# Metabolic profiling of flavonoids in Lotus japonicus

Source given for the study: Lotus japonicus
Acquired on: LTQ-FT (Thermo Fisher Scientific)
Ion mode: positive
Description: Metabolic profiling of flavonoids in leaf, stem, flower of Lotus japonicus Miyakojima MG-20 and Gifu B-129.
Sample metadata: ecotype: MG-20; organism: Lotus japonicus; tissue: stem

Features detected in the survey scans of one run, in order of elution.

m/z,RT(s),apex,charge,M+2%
283.099,1175,1.9e4,-,-
501.208,1176,4.6e4,1,-
250.210,1176,4.6e4,-,-
368.033,1176,4.1e4,-,-
370.030,1176,2.4e4,-,-
505.364,1176,2.3e4,-,-
278.144,1176,7.2e4,-,-
502.253,1176,5.3e4,1,-
291.071,1176,3.7e4,-,-
816.990,1176,3.0e4,1,-
292.069,1176,2.1e4,-,-
279.088,1177,5.7e4,-,-
408.641,1179,1.1e5,-,-
261.117,1179,8.8e4,-,-
531.201,1179,3.2e4,-,-
939.975,1179,2.5e4,2,-
609.192,1179,2.2e4,-,-
550.166,1179,2.1e4,-,-
422.622,1179,3.6e4,-,-
543.180,1179,3.2e4,-,-
790.309,1180,2.6e4,2,-
810.287,1181,1.3e5,2,-
270.602,1181,7.0e4,-,-
811.787,1181,6.4e4,-,-
545.678,1181,6.2e4,-,-
543.210,1181,5.1e4,-,-
409.143,1181,3.5e4,-,-
935.848,1181,3.2e4,-,-
270.600,1181,2.5e4,-,-
675.231,1182,6.5e4,-,-
804.786,1182,4.9e4,-,-
868.394,1182,4.7e4,1,-
547.184,1182,4.6e4,-,-
798.809,1182,4.3e4,-,-
269.098,1182,3.4e4,-,-
583.193,1182,2.7e4,-,-
519.189,1182,2.4e4,-,-
800.313,1182,2.2e4,-,-
262.118,1182,2.1e4,-,-
541.192,1183,1.1e5,-,-
260.112,1183,9.8e4,-,-
301.141,1183,7.2e4,-,-
940.343,1183,5.1e4,2,-
667.732,1183,3.0e4,2,-
1055.469,1183,3.0e4,-,-
546.169,1183,2.4e4,-,-
679.763,1183,2.1e4,-,-
539.199,1184,1.3e5,-,-
798.307,1184,1.2e5,-,-
1056.414,1184,3.9e4,2,-
1037.440,1184,3.3e4,-,-
520.205,1184,2.8e4,-,-
417.129,1184,2.6e4,-,-
378.031,1184,2.1e4,-,-
536.225,1184,2.0e4,-,-
805.290,1185,1.2e5,2,-
670.758,1185,6.3e4,2,-
538.254,1185,4.8e4,-,-
926.859,1185,3.9e4,-,-
809.820,1185,3.3e4,-,-
277.135,1185,3.2e4,-,-
536.232,1185,2.5e4,-,-
681.276,1185,2.3e4,-,-
551.165,1185,1.9e4,-,-
259.609,1186,1.1e5,2,-
660.755,1186,6.8e4,-,-
268.124,1186,6.6e4,-,-
298.070,1186,4.7e4,-,-
935.346,1186,4.2e4,-,-
659.761,1186,2.5e4,-,-
1068.398,1186,2.4e4,1,-
552.678,1187,9.8e4,-,-
270.602,1187,7.9e4,-,-
270.603,1187,6.6e4,-,-
269.098,1187,3.7e4,-,-
551.185,1187,3.0e4,-,-
545.185,1187,2.6e4,-,-
675.718,1187,2.2e4,-,-
320.147,1187,2.1e4,-,-
809.318,1187,4.5e4,-,-
306.175,1187,4.2e4,-,-
1045.954,1187,4.0e4,2,-
927.361,1187,3.7e4,2,-
682.734,1187,3.3e4,-,-
1037.942,1187,2.6e4,2,-
674.737,1187,2.2e4,-,-
938.872,1187,2.0e4,-,-
797.335,1187,2.0e4,-,-
811.286,1188,8.6e4,-,-
938.842,1188,6.6e4,2,-
934.844,1188,4.3e4,-,-
417.189,1188,3.0e4,-,-
1070.398,1188,2.9e4,-,-
260.118,1188,2.8e4,-,-
322.297,1188,2.6e4,-,-
541.181,1188,2.2e4,-,-
275.090,1188,2.0e4,-,-
536.237,1189,9.8e4,-,-
806.293,1189,5.3e4,-,-
1054.468,1189,4.2e4,2,-
530.206,1189,3.8e4,2,-
661.256,1189,3.7e4,-,-
669.254,1189,3.6e4,-,-
540.192,1189,2.6e4,-,-
259.616,1189,2.5e4,-,-
547.685,1189,2.2e4,-,-
581.144,1189,2.0e4,-,-
275.091,1189,1.9e4,-,-
268.125,1190,6.3e4,-,-
553.180,1190,3.6e4,-,-
422.124,1190,3.5e4,-,-
541.185,1190,2.9e4,-,-
1068.898,1190,2.4e4,1,-
941.343,1190,2.3e4,-,-
416.628,1191,5.7e4,-,-
298.105,1191,4.7e4,-,-
539.700,1191,4.1e4,-,-
522.229,1191,4.1e4,-,-
812.289,1191,3.3e4,-,-
677.239,1191,2.6e4,-,-
1057.444,1191,2.5e4,-,-
538.686,1191,2.5e4,-,-
332.172,1192,2.3e4,-,-
520.204,1192,2.2e4,-,-
682.233,1193,7.3e4,-,-
563.186,1193,6.5e4,1,-
789.315,1193,2.4e4,-,-
541.192,1194,9.4e4,1,-
557.178,1194,4.3e4,-,-
420.625,1195,9.0e4,2,-
268.126,1195,4.0e4,-,-
822.295,1195,2.3e4,-,-
541.705,1195,2.1e4,-,-
538.685,1195,2.0e4,-,-
939.976,1196,2.6e4,2,-
284.208,1197,1.1e5,-,-
572.133,1197,4.1e4,-,-
627.141,1197,2.6e4,-,-
261.132,1197,5.5e4,-,-
421.623,1197,4.8e4,2,-
603.174,1197,3.1e4,-,-
256.176,1198,5.3e4,-,-
250.210,1198,4.5e4,-,-
252.218,1199,1.1e5,-,-
279.088,1199,6.1e4,-,-
368.033,1199,4.7e4,-,-
816.990,1199,2.2e4,-,-
546.280,1200,4.8e4,-,-
291.071,1200,3.9e4,-,-
370.030,1200,2.6e4,-,-
287.074,1200,2.5e4,-,-
261.132,1201,1.1e5,-,-
1125.692,1201,2.7e4,-,-
814.993,1201,2.4e4,-,-
256.176,1202,8.0e4,-,-
377.133,1202,2.7e4,-,-
354.052,1202,2.0e4,-,-
252.218,1203,9.4e4,-,-
295.268,1203,7.0e4,-,-
285.211,1203,3.5e4,-,-
267.237,1205,3.0e4,-,-
252.218,1206,9.2e4,-,-
492.186,1209,4.2e4,1,-
250.210,1209,3.9e4,-,-
285.211,1210,4.5e4,-,-
261.132,1213,1.2e5,-,-
422.167,1214,2.7e4,-,-
439.194,1216,2.8e4,-,-
441.210,1217,3.0e4,-,-
295.268,1219,6.8e4,-,-
384.116,1221,2.5e4,-,-
322.296,1221,2.1e4,-,-
252.218,1224,9.5e4,1,-
294.261,1224,2.5e4,-,-
250.210,1226,3.5e4,-,-
469.356,1227,5.8e4,1,-
285.211,1227,4.4e4,-,-
267.237,1227,2.5e4,-,-
261.132,1228,1.3e5,-,-
272.192,1229,3.1e4,-,-
295.268,1233,6.8e4,-,-
250.210,1233,3.6e4,-,-
350.146,1233,3.0e4,-,-
260.114,1233,2.3e4,-,-
284.204,1234,2.0e4,-,-
250.210,1236,3.8e4,-,-
350.146,1237,3.8e4,1,-
355.101,1238,3.9e4,-,-
285.211,1243,5.6e4,-,-
250.210,1243,4.0e4,-,-
260.114,1246,1.9e4,-,-
285.211,1247,6.2e4,-,-
267.237,1248,2.6e4,-,-
250.210,1249,3.8e4,-,-
294.261,1253,2.1e4,-,-
295.268,1254,6.5e4,-,-
285.211,1257,7.5e4,-,-
284.204,1257,3.2e4,-,-
250.210,1258,3.8e4,-,-
285.211,1262,7.2e4,-,-
250.210,1262,3.9e4,-,-
284.204,1262,3.6e4,-,-
295.268,1263,6.1e4,-,-
267.237,1263,2.6e4,-,-
295.268,1269,5.9e4,-,-
294.261,1269,2.0e4,-,-
267.237,1271,2.5e4,-,-
272.192,1279,3.7e4,-,-
353.086,1279,3.4e4,-,-
262.135,1280,3.1e4,-,-
252.218,1281,7.9e4,-,-
439.194,1281,4.8e4,-,-
250.210,1281,3.8e4,-,-
444.149,1281,2.7e4,-,-
257.180,1285,2.0e4,-,-
480.173,1286,8.5e4,1,-
485.128,1287,7.9e4,1,-
252.218,1287,7.7e4,-,-
571.066,1287,3.1e4,-,-
285.211,1291,9.9e4,1,-
295.268,1295,6.9e4,-,-
250.210,1299,3.1e4,-,-
252.218,1300,1.0e5,-,-
295.268,1302,7.3e4,-,-
262.135,1305,2.3e4,-,-
252.218,1309,9.1e4,-,-
250.210,1311,3.7e4,-,-
409.183,1313,2.2e4,-,-
295.268,1315,7.6e4,1,-
294.261,1315,2.4e4,-,-
267.237,1316,2.7e4,-,-
252.218,1322,9.5e4,-,-
328.249,1326,4.3e4,-,-
250.210,1330,3.5e4,-,-
328.250,1333,1.2e5,1,-
256.176,1333,3.8e4,-,-
316.213,1335,3.4e4,1,-
469.356,1336,1.1e5,1,-
505.363,1344,2.9e4,1,-
272.192,1346,4.0e4,-,-
250.210,1346,3.7e4,-,-
456.145,1352,2.8e4,-,-
261.132,1355,5.8e4,-,-
284.111,1355,5.0e4,-,-
256.177,1356,4.0e4,-,-
262.129,1356,3.7e4,-,-
285.211,1356,2.0e4,-,-
376.034,1356,2.0e4,-,-
252.218,1357,1.1e5,1,-
812.996,1357,2.8e4,-,-
814.994,1358,6.8e4,1,88
411.076,1358,5.1e4,-,-
281.103,1358,4.5e4,-,-
818.988,1358,3.3e4,1,-
413.073,1358,2.9e4,-,-
313.600,1358,2.2e4,-,-
442.166,1358,2.1e4,-,-
411.665,1358,1.1e5,2,-
480.986,1358,6.2e4,-,-
285.115,1358,5.4e4,-,-
478.989,1358,5.3e4,-,-
1125.693,1358,3.1e4,1,-
578.209,1358,2.5e4,-,-
419.651,1359,5.3e4,-,-
573.254,1359,5.0e4,1,-
607.206,1359,3.2e4,-,-
280.160,1360,1.1e5,-,-
423.648,1360,8.4e4,2,-
279.152,1360,3.9e4,-,-
261.624,1360,3.1e4,-,-
1119.738,1360,2.1e4,-,-
679.777,1361,2.1e4,-,-
424.647,1362,5.3e4,-,-
263.133,1362,4.1e4,-,-
540.267,1362,3.4e4,-,-
378.031,1362,2.1e4,-,-
285.115,1363,1.3e5,1,-
567.218,1363,9.2e4,-,-
543.230,1363,8.5e4,-,-
946.400,1363,5.8e4,2,-
250.210,1363,5.0e4,-,-
808.336,1363,4.9e4,-,-
1064.981,1363,4.3e4,-,-
272.618,1363,3.8e4,-,-
815.367,1363,2.9e4,2,-
277.105,1363,2.1e4,-,-
401.677,1363,2.1e4,-,-
934.918,1364,1.2e5,-,-
556.710,1364,9.8e4,-,-
284.109,1364,6.9e4,-,-
425.646,1364,3.3e4,-,-
587.225,1364,2.9e4,-,-
543.731,1364,2.7e4,-,-
1065.481,1364,2.6e4,-,-
549.711,1364,2.3e4,-,-
550.201,1364,2.0e4,-,-
680.271,1365,6.7e4,-,-
325.139,1365,5.9e4,-,-
818.336,1365,4.3e4,-,-
300.086,1365,3.9e4,-,-
941.397,1365,3.9e4,2,-
534.238,1365,3.5e4,-,-
336.395,1365,3.2e4,-,-
553.711,1365,2.9e4,-,-
1076.963,1365,2.8e4,2,-
277.105,1365,2.3e4,-,-
945.928,1365,1.9e4,2,-
680.757,1365,1.9e4,-,-
576.165,1366,9.6e4,1,-
810.834,1366,7.1e4,-,-
674.294,1366,6.4e4,-,-
837.290,1366,6.2e4,1,-
870.410,1366,2.9e4,1,-
557.212,1366,2.9e4,-,-
675.798,1366,2.8e4,-,-
336.397,1366,2.6e4,-,-
568.221,1366,2.1e4,-,-
307.188,1367,1.0e5,-,-
261.625,1367,8.6e4,2,-
1064.478,1367,4.4e4,-,-
935.419,1367,3.9e4,-,-
272.619,1367,2.8e4,-,-
803.828,1367,2.6e4,-,-
665.302,1367,2.6e4,-,-
631.173,1367,2.6e4,-,-
271.114,1367,2.5e4,-,-
270.140,1367,2.5e4,-,-
1062.533,1367,1.9e4,-,-
945.898,1368,7.1e4,-,-
687.773,1368,5.3e4,-,-
684.754,1368,3.9e4,2,-
279.150,1368,2.5e4,-,-
1072.966,1368,2.1e4,-,-
303.157,1369,1.1e5,-,-
828.343,1369,6.6e4,1,-
252.218,1369,5.7e4,-,-
540.268,1369,4.5e4,-,-
942.400,1369,3.2e4,-,-
796.356,1369,2.6e4,-,-
342.387,1369,2.2e4,2,-
277.107,1369,2.2e4,-,-
684.272,1369,2.1e4,-,-
664.800,1369,3.5e4,-,-
1076.462,1369,3.3e4,-,-
549.715,1369,2.6e4,-,-
613.224,1369,2.1e4,-,-
376.035,1369,2.1e4,-,-
325.139,1370,5.1e4,-,-
609.270,1370,2.3e4,-,-
281.161,1370,2.2e4,-,-
420.153,1370,2.1e4,-,-
806.361,1370,2.0e4,-,-
303.157,1371,8.8e4,-,-
425.148,1371,2.8e4,-,-
549.215,1371,2.2e4,-,-
252.218,1373,7.9e4,-,-
250.210,1373,5.8e4,-,-
722.281,1373,4.3e4,-,-
381.037,1373,2.3e4,-,-
734.265,1373,2.2e4,2,-
591.719,1374,8.1e4,2,-
639.265,1374,6.6e4,1,-
1118.732,1374,3.4e4,-,-
482.984,1374,3.4e4,-,-
263.133,1374,2.7e4,-,-
753.816,1374,2.5e4,-,-
322.297,1374,2.4e4,-,-
599.705,1374,2.2e4,-,-
635.237,1374,2.1e4,-,-
644.221,1375,1.2e5,1,-
743.206,1375,8.2e4,1,-
261.132,1375,4.2e4,-,-
852.844,1375,3.5e4,2,-
702.334,1375,3.4e4,-,-
391.286,1375,2.8e4,-,-
864.829,1375,2.4e4,2,-
376.034,1375,2.4e4,-,-
730.268,1375,2.2e4,-,-
623.254,1375,2.2e4,-,-
380.034,1376,1.3e5,-,-
685.307,1376,9.5e4,1,-
281.103,1376,4.4e4,-,-
464.179,1376,2.9e4,-,-
675.150,1376,2.2e4,-,-
814.994,1377,6.1e4,1,97
707.289,1377,4.3e4,1,-
256.177,1377,3.4e4,-,-
818.988,1377,3.0e4,-,-
806.275,1377,2.3e4,-,-
252.218,1378,1.2e5,1,-
446.166,1378,5.3e4,1,-
812.996,1378,2.7e4,-,-
325.114,1379,4.0e4,-,-
339.157,1379,3.5e4,-,-
442.213,1379,2.4e4,-,-
378.031,1379,2.0e4,-,-
375.094,1383,9.4e4,1,-
397.076,1383,2.3e4,-,-
250.210,1386,4.1e4,-,-
252.218,1387,1.1e5,1,-
